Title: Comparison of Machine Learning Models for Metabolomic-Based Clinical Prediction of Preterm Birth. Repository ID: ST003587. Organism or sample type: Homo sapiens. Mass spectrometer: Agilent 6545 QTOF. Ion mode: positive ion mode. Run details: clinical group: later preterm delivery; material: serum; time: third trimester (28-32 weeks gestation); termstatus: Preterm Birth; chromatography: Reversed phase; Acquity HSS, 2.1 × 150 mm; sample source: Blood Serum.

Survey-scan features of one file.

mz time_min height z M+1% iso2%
228.134 3.39 1.2e3 - - -
316.162 3.39 7.7e2 - - -
398.177 3.39 5.0e2 - - -
321.141 3.40 2.9e3 1 12 -
289.151 3.40 7.3e2 - - -
437.311 3.40 7.2e2 - - -
211.144 3.40 5.1e2 - - -
120.081 3.40 3.1e3 - - -
267.170 3.40 1.6e3 - - -
299.159 3.40 1.2e3 - - -
249.157 3.40 5.2e2 - - -
225.122 3.41 1.3e3 - - -
269.099 3.41 1.0e3 - - -
202.086 3.41 6.3e2 - - -
256.175 3.41 5.3e2 - - -
102.091 3.41 5.2e2 - - -
212.091 3.41 5.1e2 - - -
358.182 3.41 4.8e2 - - -
187.088 3.41 3.3e3 - - -
239.148 3.41 1.6e3 - - -
139.052 3.41 8.1e2 - - -
233.090 3.41 4.9e2 - - -
180.064 3.42 1.4e3 - - -
73.065 3.42 9.7e2 - - -
156.102 3.42 6.3e2 - - -
107.541 3.43 8.6e2 - - -
89.060 3.43 7.8e2 - - -
173.018 3.43 1.9e3 - - -
219.054 3.43 1.7e3 - - -
569.291 3.43 1.4e3 1 27 -
87.028 3.43 8.4e2 - - -
133.052 3.43 6.6e2 - - -
111.044 3.44 1.6e3 - - -
144.102 3.44 1.5e3 - - -
548.379 3.44 6.3e2 - - -
259.049 3.44 5.5e2 - - -
205.045 3.44 5.4e2 - - -
167.001 3.44 1.1e3 - - -
307.162 3.44 9.9e2 - - -
104.517 3.44 8.8e2 - - -
126.091 3.44 6.8e2 - - -
115.076 3.44 5.0e2 - - -
117.102 3.45 1.3e3 - - -
346.173 3.45 7.9e2 - - -
693.366 3.45 7.3e2 - - -
503.283 3.45 5.1e2 - - -
241.154 3.45 1.8e3 - - -
200.128 3.46 1.3e3 - - -
406.194 3.46 6.1e2 - - -
249.061 3.46 2.0e3 - - -
142.065 3.46 1.6e3 - - -
379.183 3.46 1.4e3 1 20 -
323.157 3.46 1.4e3 - - -
289.049 3.46 1.1e3 - - -
239.140 3.46 9.6e2 - - -
335.091 3.46 7.9e2 - - -
91.054 3.46 7.8e2 - - -
462.220 3.46 5.0e2 - - -
275.110 3.47 3.2e3 1 13 -
143.072 3.47 2.6e3 - - -
160.076 3.47 1.5e3 - - -
117.058 3.47 1.3e3 - - -
373.191 3.47 1.0e3 - - -
142.539 3.47 7.7e2 - - -
431.168 3.47 5.7e2 - - -
651.222 3.47 5.6e2 - - -
300.141 3.47 5.2e2 - - -
130.065 3.47 2.8e3 1 12 -
302.147 3.47 2.1e3 - - -
115.054 3.47 1.0e3 - - -
447.133 3.47 7.1e2 - - -
270.094 3.48 1.5e3 - - -
256.115 3.48 7.9e2 - - -
431.226 3.49 3.0e3 - - -
635.324 3.49 8.7e2 - - -
420.210 3.49 5.9e2 - - -
217.068 3.49 4.9e2 - - -
515.282 3.49 1.7e3 1 25 -
464.235 3.50 1.8e3 1 24 -
200.091 3.50 1.0e3 - - -
297.093 3.50 8.7e2 - - -
299.112 3.51 9.4e2 - - -
289.125 3.51 3.4e3 1 11 -
321.097 3.51 5.2e2 - - -
172.052 3.52 2.5e3 - - -
174.050 3.52 7.1e2 - - -
185.114 3.53 3.3e3 1 9 -
236.128 3.53 2.9e3 1 13 -
197.128 3.53 2.1e3 - - -
258.188 3.53 9.4e2 - - -
240.122 3.53 6.5e2 - - -
295.115 3.53 6.4e2 - - -
112.075 3.53 5.2e2 - - -
193.084 3.54 2.2e3 1 14 -
237.159 3.54 1.5e3 - - -
233.063 3.54 1.2e3 - - -
284.160 3.54 8.2e2 - - -
177.051 3.54 7.1e2 - - -
397.305 3.54 2.3e3 1 23 -
173.108 3.54 1.3e3 - - -
189.124 3.54 1.1e3 - - -
258.170 3.54 9.5e2 - - -
115.075 3.54 8.0e2 - - -
506.246 3.55 3.1e3 1 20 -
167.068 3.55 3.3e3 1 9 -
286.125 3.55 7.2e2 - - -
224.592 3.55 5.8e2 - - -
337.173 3.56 2.0e3 1 19 -
231.170 3.56 1.9e3 - - -
325.125 3.56 9.4e2 - - -
253.154 3.56 6.7e2 - - -
388.183 3.56 6.0e2 - - -
404.215 3.56 3.4e3 1 18 -
575.304 3.56 6.3e2 - - -
693.366 3.56 6.0e2 - - -
261.064 3.57 3.0e3 1 9 -
126.039 3.57 1.0e3 - - -
171.063 3.57 9.6e2 - - -
568.259 3.57 4.9e2 - - -
150.044 3.57 3.5e3 2 11 -
299.080 3.57 2.1e3 - - -
226.016 3.57 1.8e3 - - -
291.132 3.57 8.9e2 - - -
479.122 3.57 8.6e2 - - -
106.027 3.57 7.7e2 - - -
195.041 3.57 4.9e2 - - -
131.036 3.58 3.1e3 - - -
187.096 3.58 2.0e3 - - -
448.240 3.58 1.9e3 - - -
187.028 3.58 1.9e3 - - -
582.297 3.58 1.1e3 - - -
379.133 3.58 1.0e3 - - -
96.521 3.58 9.2e2 - - -
321.061 3.58 6.8e2 - - -
221.128 3.58 5.2e2 - - -
210.044 3.58 4.8e2 - - -
103.089 3.59 3.6e3 - - -
193.045 3.59 1.0e3 - - -
335.157 3.59 9.9e2 - - -
285.120 3.59 7.1e2 - - -
215.023 3.59 5.3e2 - - -
267.082 3.59 4.8e2 - - -
209.129 3.59 3.1e3 1 13 -
121.088 3.59 2.3e3 1 15 -
410.228 3.59 1.7e3 1 26 -
126.091 3.59 1.1e3 - - -
195.149 3.59 7.4e2 - - -
223.144 3.59 5.3e2 - - -
165.138 3.59 5.3e2 - - -
418.228 3.60 3.7e3 1 18 -
148.112 3.60 6.5e2 - - -
531.277 3.60 5.5e2 - - -
103.590 3.60 5.1e2 - - -
545.293 3.60 3.7e3 1 23 -
184.170 3.60 2.6e3 1 12 -
168.100 3.60 1.4e3 - - -
211.058 3.60 1.1e3 - - -
128.107 3.60 9.0e2 - - -
200.129 3.60 7.7e2 - - -
345.151 3.60 5.3e2 - - -
449.243 3.60 4.8e2 - - -
543.284 3.61 1.9e3 1 25 -
132.102 3.61 3.0e3 - - -
617.314 3.61 1.7e3 - - -
182.080 3.61 1.4e3 - - -
320.165 3.61 6.6e2 - - -
91.505 3.61 6.2e2 - - -
154.084 3.62 3.6e3 - - -
158.118 3.62 3.1e3 1 10 -
194.079 3.62 6.6e2 - - -
216.055 3.62 5.8e2 - - -
271.165 3.62 5.8e2 - - -
393.199 3.62 5.5e2 - - -
369.189 3.62 5.0e2 - - -
624.371 3.62 5.0e2 - - -
478.251 3.62 3.1e3 1 22 -
221.079 3.62 2.5e3 - - -
303.141 3.62 2.3e3 1 13 -
259.151 3.62 2.0e3 - - -
374.204 3.62 7.4e2 - - -
175.084 3.62 6.0e2 - - -
180.100 3.63 1.5e3 - - -
515.282 3.63 8.6e2 - - -
174.092 3.63 5.0e2 - - -
275.136 3.64 2.3e3 - - -
214.087 3.64 6.2e2 - - -
228.134 3.64 7.4e2 - - -
653.360 3.64 5.7e2 - - -
215.089 3.65 2.5e3 - - -
189.124 3.65 1.8e3 - - -
437.225 3.65 1.3e3 - - -
222.075 3.65 9.8e2 - - -
556.309 3.66 6.2e2 - - -
96.081 3.66 5.4e2 - - -
413.215 3.66 2.7e3 1 23 -
227.176 3.67 3.4e3 1 11 -
249.157 3.67 3.1e3 1 15 -
245.099 3.67 2.6e3 - - -
198.044 3.67 1.9e3 - - -
171.100 3.67 1.7e3 - - -
106.042 3.67 1.2e3 - - -
185.106 3.67 5.1e2 - - -
97.036 3.67 2.2e3 - - -
117.549 3.68 2.1e3 - - -
213.073 3.68 1.7e3 - - -
207.063 3.68 9.2e2 - - -
101.949 3.68 5.5e2 - - -
272.186 3.69 1.4e3 - - -
172.097 3.69 7.4e2 - - -
531.314 3.70 3.1e3 1 27 -
344.157 3.70 2.1e3 - - -
184.097 3.70 1.6e3 - - -
294.167 3.70 5.2e2 - - -
214.144 3.70 4.8e2 - - -
265.115 3.70 7.8e2 - - -
158.097 3.70 7.5e2 - - -
283.174 3.71 9.0e2 - - -
254.175 3.71 5.0e2 - - -
238.105 3.71 1.1e3 - - -
287.161 3.71 1.0e3 - - -
265.191 3.71 6.2e2 - - -
217.098 3.72 1.3e3 - - -
300.203 3.72 9.6e2 - - -
131.551 3.72 6.5e2 - - -
136.047 3.72 1.5e3 - - -
102.032 3.72 7.1e2 - - -
161.063 3.72 6.6e2 - - -
99.080 3.72 5.1e2 - - -
90.976 3.72 4.9e2 - - -
225.044 3.73 3.1e3 1 11 -
122.044 3.73 2.6e3 - - -
102.092 3.73 2.3e3 - - -
130.030 3.73 1.3e3 - - -
90.023 3.73 1.0e3 - - -
297.094 3.73 9.6e2 - - -
160.064 3.73 9.1e2 - - -
272.119 3.73 8.7e2 - - -
99.028 3.73 6.1e2 - - -
112.075 3.73 5.8e2 - - -
122.546 3.73 5.2e2 - - -
230.107 3.73 5.0e2 - - -
163.073 3.73 2.1e3 - - -
110.536 3.73 1.8e3 - - -
180.578 3.73 1.1e3 - - -
187.096 3.73 1.0e3 - - -
156.138 3.73 9.3e2 - - -
142.054 3.73 7.1e2 - - -
206.089 3.73 6.1e2 - - -
335.157 3.74 3.3e3 1 14 -
169.086 3.74 1.4e3 - - -
249.070 3.74 1.3e3 - - -
151.076 3.74 9.2e2 - - -
142.544 3.74 7.0e2 - - -
205.102 3.74 7.0e2 - - -
127.041 3.74 6.5e2 - - -
192.072 3.74 5.3e2 - - -
333.177 3.74 4.9e2 - - -
114.055 3.74 4.8e2 - - -
133.539 3.75 7.3e2 - - -
653.361 3.75 1.6e3 - - -
365.177 3.75 1.1e3 - - -
243.054 3.75 6.9e2 - - -
269.062 3.75 6.2e2 - - -
249.157 3.76 1.6e3 - - -
352.222 3.76 1.2e3 - - -
245.099 3.77 1.7e3 - - -
252.134 3.77 1.1e3 - - -
154.086 3.77 9.6e2 - - -
277.095 3.77 6.3e2 - - -
264.122 3.77 5.5e2 - - -
330.178 3.77 3.1e3 1 17 -
239.139 3.77 2.5e3 1 15 -
159.113 3.77 1.6e3 - - -
319.136 3.78 3.2e3 - - -
140.107 3.78 2.1e3 - - -
499.251 3.78 1.0e3 - - -
266.136 3.78 1.4e3 - - -
211.144 3.78 8.7e2 - - -
263.133 3.78 7.9e2 - - -
318.178 3.78 4.9e2 - - -
185.079 3.79 1.1e3 - - -
321.049 3.79 6.3e2 - - -
155.107 3.79 5.2e2 - - -
193.084 3.80 1.4e3 - - -
388.183 3.80 1.3e3 - - -
236.089 3.80 6.3e2 - - -
410.227 3.80 5.2e2 - - -
168.101 3.81 1.4e3 - - -
344.157 3.81 1.1e3 - - -
226.112 3.81 8.5e2 - - -
171.113 3.81 3.2e3 - - -
144.102 3.81 1.9e3 - - -
432.209 3.81 9.5e2 - - -
156.102 3.81 6.8e2 - - -
221.079 3.82 3.5e3 1 11 -
205.084 3.82 2.9e3 1 12 -
197.079 3.82 2.1e3 - - -
125.107 3.82 1.5e3 - - -
556.309 3.82 9.6e2 1 30 -
379.184 3.82 5.5e2 - - -
293.100 3.82 5.1e2 - - -
484.260 3.82 8.9e2 - - -
102.092 3.83 1.9e3 - - -
158.154 3.83 1.5e3 - - -
174.057 3.83 1.5e3 - - -
295.129 3.83 1.4e3 - - -
123.092 3.83 6.0e2 - - -
189.019 3.83 5.1e2 - - -
177.052 3.83 5.3e2 - - -
273.129 3.83 5.1e2 - - -
111.081 3.83 5.0e2 - - -
197.128 3.83 4.9e2 - - -
169.134 3.84 2.4e3 1 11 -
160.052 3.84 1.9e3 1 15 29
182.035 3.84 1.8e3 - - -
501.267 3.84 8.8e2 - - -
184.032 3.84 6.5e2 - - -
93.070 3.84 5.3e2 - - -
269.126 3.84 2.6e3 - - -
361.173 3.84 1.4e3 - - -
240.121 3.84 1.2e3 - - -
360.188 3.84 6.4e2 - - -
575.303 3.84 5.0e2 - - -
483.256 3.85 3.6e3 - - -
188.070 3.85 1.5e3 - - -
291.132 3.85 9.6e2 - - -
243.083 3.85 8.9e2 - - -
333.114 3.85 6.3e2 - - -
335.160 3.85 6.2e2 - - -
217.106 3.86 4.9e2 - - -
287.137 3.86 4.9e2 - - -
505.301 3.86 2.2e3 1 24 -
225.073 3.87 1.8e3 - - -
295.078 3.87 1.0e3 - - -
307.128 3.87 7.7e2 - - -
524.283 3.87 1.1e3 - - -
169.096 3.87 6.3e2 - - -
270.130 3.87 5.7e2 - - -
180.100 3.88 2.3e3 - - -
193.047 3.88 2.1e3 - - -
195.099 3.88 2.3e3 - - -
375.057 3.88 6.4e2 - - -
123.117 3.88 6.1e2 - - -
153.052 3.88 6.0e2 - - -
224.164 3.89 1.7e3 - - -
299.146 3.89 1.4e3 - - -
171.065 3.89 9.4e2 - - -
256.025 3.89 7.1e2 - - -
250.084 3.89 1.8e3 1 19 -
138.091 3.89 1.7e3 - - -
191.044 3.89 5.1e2 - - -
302.085 3.90 5.2e2 - - -
181.084 3.91 3.1e3 - - -
194.079 3.91 8.9e2 - - -
240.159 3.91 4.9e2 - - -
330.178 3.92 2.2e3 1 18 -
258.206 3.92 7.7e2 - - -
208.095 3.92 1.7e3 - - -
179.128 3.92 8.0e2 - - -
444.245 3.92 7.0e2 - - -
211.144 3.92 5.6e2 - - -
214.008 3.93 2.8e3 - - -
338.193 3.93 1.4e3 - - -
490.251 3.93 7.3e2 - - -
125.060 3.93 3.3e3 - - -
144.102 3.93 2.8e3 - - -
125.107 3.93 1.4e3 - - -
213.073 3.93 1.3e3 - - -
225.160 3.93 1.2e3 - - -
521.295 3.93 1.0e3 1 29 -
352.222 3.93 7.4e2 - - -
437.224 3.93 5.4e2 - - -
445.230 3.94 3.4e3 1 28 -
245.126 3.94 2.7e3 1 18 -
289.125 3.94 2.3e3 1 11 -
147.042 3.94 1.2e3 - - -
88.039 3.94 8.9e2 - - -
223.144 3.94 7.0e2 - - -
192.026 3.94 4.9e2 - - -
122.097 3.94 1.9e3 - - -
478.251 3.94 1.5e3 - - -
146.055 3.94 7.5e2 - - -
323.112 3.94 4.9e2 - - -
194.118 3.95 3.1e3 1 16 -
239.126 3.95 2.6e3 - - -
344.227 3.95 1.8e3 - - -
265.154 3.95 1.8e3 1 15 -
178.084 3.95 1.5e3 - - -
128.071 3.95 9.3e2 - - -
125.541 3.95 8.5e2 - - -
386.155 3.95 7.7e2 - - -
176.069 3.96 2.9e3 - - -
488.272 3.96 1.9e3 1 26 -
303.131 3.96 9.5e2 - - -
124.076 3.96 6.5e2 - - -
327.201 3.96 5.9e2 - - -
531.312 3.96 5.5e2 - - -
255.170 3.96 3.3e3 1 16 -
345.178 3.96 2.6e3 1 18 -
170.081 3.96 9.7e2 - - -
